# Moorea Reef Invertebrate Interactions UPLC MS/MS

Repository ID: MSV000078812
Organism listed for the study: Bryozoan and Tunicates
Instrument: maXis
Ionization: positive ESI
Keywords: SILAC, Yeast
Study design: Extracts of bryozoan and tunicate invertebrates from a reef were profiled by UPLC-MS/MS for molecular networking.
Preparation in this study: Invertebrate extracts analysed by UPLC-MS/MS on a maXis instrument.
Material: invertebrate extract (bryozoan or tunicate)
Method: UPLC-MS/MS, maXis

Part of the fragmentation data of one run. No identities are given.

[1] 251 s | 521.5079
    498.492 = 999
    496.388 = 562
    408.832 = 486
    451.489 = 479
    428.055 = 472
    480.987 = 409
    507.513 = 409
    404.471 = 381
    426.324 = 381
    292.900 = 375
    368.974 = 375
    445.366 = 368
    414.964 = 333
    489.482 = 333
    152.060 = 326
    452.497 = 326
    53.985 = 305
    460.468 = 305
    498.987 = 305
    380.901 = 298
    369.444 = 291
    504.276 = 291
    360.236 = 284
    395.485 = 284
    423.213 = 284
    484.548 = 284
    277.176 = 278
    296.256 = 278

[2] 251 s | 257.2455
    236.943 = 999
    198.915 = 719
    198.935 = 711
    200.923 = 623
    254.963 = 512
    236.999 = 440
    199.940 = 416
    218.941 = 400
    234.936 = 400
    158.930 = 360
    167.956 = 360
    184.901 = 360
    231.946 = 360
    134.941 = 352
    161.981 = 352
    174.988 = 336
    73.024 = 328
    157.965 = 328
    212.933 = 320
    92.909 = 312
    130.931 = 304
    217.930 = 304
    252.948 = 304
    181.051 = 288
    198.007 = 280
    217.065 = 224
    175.983 = 216
    131.004 = 144

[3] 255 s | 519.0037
    451.494 = 999
    442.496 = 989
    395.981 = 968
    395.480 = 741
    467.550 = 566
    516.507 = 566
    442.981 = 546
    438.846 = 536
    181.083 = 525
    404.496 = 525
    376.894 = 505
    498.489 = 505
    427.849 = 484
    444.246 = 453
    424.476 = 433
    366.221 = 422
    403.229 = 422
    230.932 = 412
    351.214 = 412
    372.866 = 412
    407.823 = 412
    418.378 = 412
    489.512 = 412
    480.319 = 402
    355.881 = 391
    455.072 = 391
    507.994 = 391
    267.048 = 381

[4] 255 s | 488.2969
    488.294 = 999
    376.034 = 160
    461.814 = 151
    199.055 = 137
    336.900 = 130
    342.870 = 123
    311.886 = 121
    352.329 = 121
    406.346 = 121
    413.266 = 114
    184.077 = 111
    360.409 = 111
    350.862 = 109
    427.232 = 109
    234.074 = 104
    310.917 = 102
    312.838 = 100
    107.085 = 97
    374.858 = 97
    445.257 = 97
    321.898 = 95
    341.865 = 95
    348.892 = 95
    357.936 = 90
    471.298 = 88
    429.101 = 86
    368.907 = 83
    414.676 = 83

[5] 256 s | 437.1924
    437.189 = 999
    359.243 = 534
    413.223 = 358
    298.028 = 272
    379.896 = 267
    325.850 = 261
    336.878 = 261
    334.665 = 238
    370.898 = 238
    327.230 = 233
    295.195 = 227
    321.206 = 227
    115.085 = 216
    351.213 = 216
    283.865 = 204
    196.906 = 199
    334.826 = 199
    342.840 = 199
    423.221 = 199
    388.202 = 193
    318.897 = 187
    379.218 = 187
    395.193 = 187
    385.226 = 182
    393.010 = 182
    180.995 = 165
    388.230 = 165
    413.846 = 165

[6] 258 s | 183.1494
    133.976 = 999
    142.982 = 497
    115.966 = 305
    116.927 = 273
    121.036 = 246
    131.010 = 220
    124.973 = 211
    97.970 = 206
    164.984 = 206
    135.948 = 202
    163.963 = 202
    122.963 = 197
    143.976 = 197
    174.975 = 197
    152.951 = 188
    101.947 = 184
    171.013 = 139
    156.967 = 94
    106.926 = 85
    134.007 = 72

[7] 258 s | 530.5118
    348.902 = 999
    358.418 = 550
    155.077 = 533
    143.830 = 483
    424.978 = 466
    427.145 = 466
    522.795 = 457
    528.298 = 449
    500.486 = 440
    373.857 = 423
    430.832 = 415
    475.791 = 406
    517.022 = 406
    210.115 = 398
    409.109 = 398
    356.913 = 390
    373.073 = 381
    519.009 = 381
    451.992 = 372
    452.098 = 372
    507.492 = 372
    188.002 = 364
    453.995 = 364
    437.251 = 356
    525.194 = 339
    376.222 = 330
    378.034 = 330
    435.659 = 330

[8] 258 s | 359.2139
    300.279 = 999
    327.892 = 558
    278.953 = 549
    180.965 = 522
    274.279 = 513
    269.922 = 495
    222.917 = 486
    272.927 = 459
    240.934 = 405
    318.265 = 405
    310.913 = 396
    318.872 = 396
    344.318 = 396
    280.207 = 387
    191.091 = 378
    210.952 = 378
    254.176 = 369
    313.212 = 369
    324.985 = 369
    152.954 = 360
    256.261 = 360
    261.901 = 360
    304.129 = 351
    126.132 = 342
    312.908 = 333
    290.128 = 315
    299.210 = 315
    331.218 = 315

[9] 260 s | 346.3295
    284.292 = 999
    232.965 = 837
    290.905 = 542
    346.325 = 495
    182.948 = 485
    284.337 = 457
    166.079 = 447
    188.152 = 428
    181.983 = 409
    149.010 = 400
    230.138 = 380
    263.918 = 371
    158.927 = 361
    229.026 = 352
    299.861 = 352
    273.019 = 342
    253.134 = 333
    173.064 = 314
    196.856 = 295
    102.090 = 285
    299.231 = 285
    141.060 = 276
    285.287 = 257
    197.098 = 247
    183.115 = 238
    166.949 = 190
    153.851 = 181
    264.144 = 171

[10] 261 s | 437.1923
    437.195 = 999
    303.121 = 418
    262.920 = 400
    321.378 = 350
    423.233 = 337
    357.831 = 331
    366.872 = 312
    409.218 = 312
    400.872 = 281
    346.037 = 275
    299.909 = 269
    294.901 = 262
    318.900 = 256
    301.886 = 250
    377.195 = 250
    261.117 = 231
    369.888 = 231
    435.203 = 231
    298.052 = 225
    315.882 = 225
    359.104 = 225
    297.987 = 219
    331.211 = 212
    251.952 = 200
    259.093 = 194
    359.899 = 169
    378.868 = 169
    287.115 = 162

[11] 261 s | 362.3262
    300.289 = 999
    257.264 = 693
    362.329 = 537
    256.260 = 517
    301.290 = 496
    260.122 = 387
    240.952 = 380
    146.117 = 353
    223.096 = 353
    242.926 = 353
    181.013 = 347
    300.326 = 347
    238.212 = 333
    277.136 = 306
    346.977 = 292
    353.865 = 292
    272.944 = 285
    309.908 = 285
    236.900 = 279
    252.960 = 279
    280.867 = 279
    132.101 = 272
    238.252 = 272
    297.894 = 272
    230.926 = 258
    238.901 = 258
    222.915 = 245
    248.943 = 245

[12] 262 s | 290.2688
    228.231 = 999
    229.235 = 646
    133.104 = 455
    198.933 = 426
    138.895 = 404
    102.092 = 397
    115.959 = 382
    176.155 = 382
    230.920 = 382
    214.144 = 360
    216.102 = 353
    159.114 = 345
    262.923 = 330
    288.290 = 323
    97.033 = 316
    132.863 = 316
    134.957 = 301
    105.128 = 294
    160.927 = 294
    214.267 = 287
    236.949 = 279
    118.923 = 272
    191.944 = 272
    261.062 = 235
    247.073 = 220
    250.039 = 220
    174.893 = 206
    125.107 = 176

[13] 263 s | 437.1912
    403.896 = 999
    229.086 = 963
    144.000 = 944
    333.957 = 890
    284.130 = 817
    331.106 = 799
    147.933 = 781
    391.352 = 781
    177.949 = 763
    120.975 = 726
    373.661 = 726
    289.875 = 708
    340.146 = 636
    174.948 = 617
    304.133 = 617
    276.269 = 581
    291.703 = 563
    394.897 = 545
    397.260 = 545
    322.895 = 527
    164.986 = 490
    342.019 = 454
    324.290 = 436
    427.952 = 399
    372.382 = 363
    328.931 = 345
    244.099 = 327
    284.160 = 309

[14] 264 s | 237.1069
    234.948 = 999
    105.033 = 283
    100.024 = 259
    171.964 = 259
    141.063 = 245
    134.941 = 230
    178.130 = 226
    139.038 = 216
    166.156 = 207
    125.900 = 202
    193.902 = 202
    197.068 = 202
    216.924 = 202
    97.990 = 192
    184.971 = 192
    234.979 = 192
    98.972 = 187
    160.987 = 187
    219.065 = 187
    100.897 = 183
    195.188 = 183
    140.947 = 178
    180.965 = 178
    216.943 = 178
    160.912 = 173
    198.927 = 173
    216.930 = 173
    125.065 = 168

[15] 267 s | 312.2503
    294.914 = 999
    258.895 = 825
    276.097 = 354
    276.913 = 348
    286.912 = 348
    295.776 = 335
    285.173 = 322
    260.731 = 309
    295.917 = 309
    181.091 = 297
    267.214 = 297
    112.993 = 284
    135.082 = 284
    278.900 = 277
    268.920 = 251
    167.021 = 245
    192.907 = 245
    234.909 = 245
    128.040 = 239
    133.102 = 226
    149.058 = 219
    269.912 = 213
    260.902 = 200
    174.898 = 193
    260.930 = 187
    295.198 = 142
    214.916 = 129
    217.804 = 116

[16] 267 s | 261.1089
    149.012 = 999
    234.947 = 859
    216.937 = 729
    214.213 = 679
    121.099 = 619
    146.048 = 609
    239.938 = 579
    147.117 = 529
    163.144 = 529
    236.945 = 529
    254.951 = 529
    95.086 = 509
    244.933 = 480
    177.040 = 460
    180.041 = 460
    180.928 = 450
    200.021 = 440
    97.993 = 430
    146.994 = 430
    107.083 = 410
    119.007 = 410
    176.982 = 410
    182.988 = 410
    174.982 = 400
    196.908 = 390
    230.935 = 390
    249.056 = 390
    138.027 = 380

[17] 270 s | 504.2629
    504.261 = 999
    393.424 = 405
    229.083 = 384
    173.046 = 377
    123.040 = 370
    254.145 = 363
    261.101 = 363
    409.190 = 356
    201.027 = 349
    429.521 = 342
    388.884 = 328
    410.837 = 328
    308.900 = 321
    413.259 = 314
    159.062 = 300
    441.884 = 300
    263.113 = 286
    291.900 = 286
    404.004 = 286
    406.033 = 286
    486.366 = 286
    470.785 = 280
    307.116 = 272
    268.219 = 245
    396.828 = 238
    149.953 = 230
    356.831 = 230
    372.156 = 230

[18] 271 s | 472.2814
    141.048 = 999
    128.039 = 714
    185.035 = 692
    186.107 = 489
    455.895 = 346
    127.051 = 302
    157.042 = 302
    340.260 = 302
    357.116 = 302
    302.889 = 285
    381.213 = 274
    366.247 = 263
    392.896 = 263
    112.022 = 258
    263.247 = 258
    201.064 = 252
    427.224 = 252
    472.283 = 247
    135.115 = 241
    426.287 = 241
    428.343 = 241
    170.071 = 236
    354.872 = 236
    383.288 = 236
    117.095 = 230
    135.006 = 230
    335.230 = 230
    297.211 = 225

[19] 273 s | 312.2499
    276.904 = 999
    294.921 = 823
    258.895 = 798
    312.250 = 646
    176.940 = 479
    268.223 = 453
    274.889 = 420
    176.107 = 395
    210.115 = 395
    248.087 = 395
    118.001 = 378
    186.098 = 378
    218.886 = 378
    253.147 = 369
    291.866 = 369
    121.856 = 361
    188.021 = 353
    245.983 = 344
    236.090 = 336
    155.047 = 327
    234.945 = 327
    252.944 = 327
    238.953 = 302
    198.932 = 260
    240.918 = 243
    248.946 = 243
    296.927 = 218
    225.046 = 176

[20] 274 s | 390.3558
    328.326 = 999
    132.101 = 569
    149.024 = 528
    300.902 = 479
    302.239 = 390
    355.915 = 382
    256.927 = 374
    121.102 = 366
    257.137 = 366
    266.278 = 366
    184.139 = 357
    263.168 = 349
    368.871 = 333
    199.142 = 309
    319.132 = 309
    286.882 = 284
    332.214 = 284
    354.891 = 284
    390.357 = 284
    318.862 = 268
    272.914 = 260
    248.087 = 252
    284.297 = 252
    185.106 = 244
    185.009 = 219
    269.139 = 219
    361.153 = 219
    342.152 = 211

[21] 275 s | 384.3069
    331.213 = 999
    384.311 = 583
    183.096 = 491
    231.925 = 466
    210.969 = 458
    252.903 = 450
    262.162 = 391
    215.053 = 383
    291.231 = 383
    296.296 = 366
    346.910 = 358
    106.087 = 341
    145.026 = 341
    341.166 = 341
    296.879 = 325
    299.868 = 325
    328.905 = 325
    233.031 = 316
    233.068 = 316
    240.237 = 316
    163.109 = 308
    301.164 = 308
    260.025 = 300
    336.896 = 291
    279.179 = 283
    295.192 = 275
    323.109 = 275
    339.174 = 275

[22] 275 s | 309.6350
    238.907 = 999
    271.942 = 982
    198.929 = 948
    252.906 = 948
    230.117 = 898
    260.905 = 898
    299.300 = 863
    303.111 = 863
    215.202 = 796
    288.123 = 796
    177.064 = 762
    235.259 = 762
    230.932 = 728
    276.911 = 728
    294.922 = 728
    158.972 = 694
    231.011 = 694
    213.005 = 677
    250.105 = 677
    132.076 = 660
    173.022 = 660
    260.959 = 660
    241.017 = 643
    260.930 = 643
    285.892 = 643
    291.241 = 643
    149.007 = 626
    224.900 = 626

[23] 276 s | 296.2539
    131.966 = 999
    207.878 = 743
    207.107 = 731
    152.070 = 670
    153.952 = 670
    170.925 = 609
    100.118 = 597
    137.094 = 597
    278.897 = 597
    176.942 = 585
    282.698 = 573
    105.069 = 560
    136.011 = 536
    159.115 = 500
    182.053 = 500
    257.964 = 487
    158.111 = 463
    177.059 = 463
    223.928 = 463
    260.887 = 463
    250.943 = 402
    229.065 = 390
    147.115 = 378
    252.970 = 341
    212.921 = 292
    253.055 = 280
    224.009 = 231
    263.310 = 219

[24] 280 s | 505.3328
    505.331 = 999
    349.349 = 126
    503.319 = 120
    361.879 = 115
    409.838 = 97
    478.529 = 92
    247.059 = 87
    332.885 = 82
    238.219 = 79
    341.240 = 72
    502.308 = 70
    364.195 = 69
    425.249 = 69
    474.279 = 69
    469.225 = 65
    337.083 = 64
    189.016 = 62
    245.011 = 62
    230.238 = 61
    490.287 = 61
    282.128 = 59
    368.287 = 59
    157.107 = 57
    370.885 = 56
    488.299 = 56
    321.221 = 52
    359.243 = 52
    319.238 = 51

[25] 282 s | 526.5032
    437.186 = 999
    406.944 = 500
    492.829 = 500
    519.517 = 437
    507.474 = 414
    459.986 = 406
    351.232 = 398
    507.201 = 390
    526.505 = 390
    451.494 = 375
    483.804 = 375
    517.126 = 375
    422.853 = 367
    436.312 = 367
    454.372 = 367
    441.086 = 359
    388.932 = 343
    334.167 = 336
    159.057 = 328
    431.299 = 328
    452.001 = 328
    393.132 = 320
    504.259 = 320
    347.377 = 312
    442.487 = 312
    524.315 = 312
    505.348 = 304
    391.210 = 297

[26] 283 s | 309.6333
    258.159 = 999
    109.097 = 968
    244.124 = 953
    214.095 = 907
    255.135 = 876
    222.137 = 768
    276.931 = 768
    107.080 = 753
    248.899 = 753
    290.010 = 753
    253.140 = 738
    134.951 = 722
    130.158 = 707
    175.119 = 692
    219.103 = 692
    275.889 = 692
    191.017 = 661
    276.907 = 661
    187.163 = 645
    294.920 = 645
    212.993 = 630
    231.138 = 630
    234.951 = 630
    240.934 = 630
    247.101 = 630
    230.932 = 599
    252.903 = 599
    122.097 = 584

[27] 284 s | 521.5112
    504.255 = 999
    277.180 = 867
    513.293 = 812
    451.486 = 758
    480.490 = 680
    505.755 = 659
    250.170 = 615
    433.483 = 615
    144.074 = 604
    451.523 = 604
    516.493 = 593
    420.843 = 571
    351.218 = 560
    404.480 = 538
    488.294 = 527
    489.296 = 527
    498.484 = 527
    460.489 = 516
    513.238 = 516
    424.477 = 494
    430.907 = 483
    504.423 = 483
    506.274 = 461
    265.198 = 450
    323.377 = 450
    430.874 = 450
    352.209 = 439
    433.930 = 439

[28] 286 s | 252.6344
    234.950 = 999
    113.980 = 493
    216.937 = 493
    181.086 = 419
    238.105 = 412
    176.086 = 405
    180.068 = 405
    138.072 = 398
    215.147 = 398
    205.118 = 385
    167.915 = 364
    200.917 = 364
    235.965 = 364
    180.928 = 358
    200.999 = 351
    229.135 = 338
    235.946 = 338
    156.092 = 331
    193.123 = 324
    159.073 = 317
    222.131 = 317
    131.001 = 310
    180.968 = 310
    217.939 = 310
    236.944 = 310
    133.102 = 304
    211.959 = 304
    121.025 = 297

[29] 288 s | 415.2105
    119.088 = 999
    250.181 = 231
    239.941 = 227
    375.340 = 227
    218.912 = 223
    149.027 = 211
    262.263 = 207
    346.852 = 203
    200.199 = 195
    280.881 = 195
    297.942 = 195
    108.089 = 187
    356.362 = 187
    149.092 = 183
    261.117 = 183
    273.875 = 183
    103.050 = 179
    322.902 = 175
    395.189 = 175
    157.040 = 171
    213.066 = 171
    135.085 = 166
    395.356 = 166
    412.326 = 166
    111.042 = 162
    313.927 = 162
    334.877 = 162
    349.330 = 162

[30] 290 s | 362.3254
    300.289 = 999
    362.323 = 432
    301.291 = 263
    256.264 = 254
    132.100 = 125
    212.240 = 118
    204.033 = 75
    146.116 = 69
    194.211 = 68
    133.104 = 63
    238.081 = 63
    269.919 = 62
    275.856 = 62
    81.884 = 60
    258.255 = 60
    257.271 = 59
    320.911 = 59
    131.996 = 58
    282.242 = 57
    330.965 = 57
    83.116 = 52
    121.027 = 52
    188.073 = 52
    184.072 = 51
    197.015 = 51
    300.750 = 51
    170.063 = 49
    238.154 = 49
